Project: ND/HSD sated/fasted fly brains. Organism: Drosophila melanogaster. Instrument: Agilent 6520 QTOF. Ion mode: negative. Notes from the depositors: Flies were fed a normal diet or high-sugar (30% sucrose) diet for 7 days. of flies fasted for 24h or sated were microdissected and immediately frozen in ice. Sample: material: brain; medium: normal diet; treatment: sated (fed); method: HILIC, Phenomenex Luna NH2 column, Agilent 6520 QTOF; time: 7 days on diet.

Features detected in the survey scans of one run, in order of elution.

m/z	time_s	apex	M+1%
855.985	2162	7.6e2	-
233.044	2165	1.2e3	-
150.938	2165	7.8e2	-
199.169	2165	7.2e2	-
134.973	2168	9.6e2	-
958.972	2170	1.2e3	-
412.822	2170	9.3e2	-
314.901	2170	6.9e2	-
212.917	2171	7.1e2	-
412.826	2173	9.2e2	-
794.006	2173	7.9e2	-
435.084	2174	2.0e3	24
417.072	2174	7.7e2	-
176.980	2174	7.3e2	-
150.935	2175	8.9e2	-
247.053	2176	1.3e3	-
253.019	2176	7.9e2	-
456.829	2179	1.2e3	-
214.912	2180	7.3e2	-
270.880	2183	1.5e3	-
1016.987	2184	7.4e2	-
285.047	2186	1.3e3	-
212.916	2187	7.1e2	-
254.906	2188	8.7e2	-
412.818	2188	8.7e2	-
233.923	2190	1.7e3	-
247.049	2190	1.6e3	-
186.973	2191	9.0e2	-
318.888	2191	8.3e2	-
176.983	2191	8.1e2	-
209.069	2192	7.0e2	-
233.044	2194	1.4e3	-
214.912	2194	8.7e2	-
440.871	2194	8.4e2	-
193.054	2196	1.2e3	-
270.881	2198	1.5e3	-
212.914	2198	7.0e2	-
138.940	2200	9.1e2	-
199.170	2200	7.5e2	-
398.859	2201	9.9e2	-
958.981	2203	7.2e2	-
150.937	2204	7.7e2	-
177.039	2205	8.9e2	-
398.864	2205	8.3e2	-
272.881	2205	7.8e2	-
196.901	2207	7.0e2	-
374.853	2210	7.6e2	-
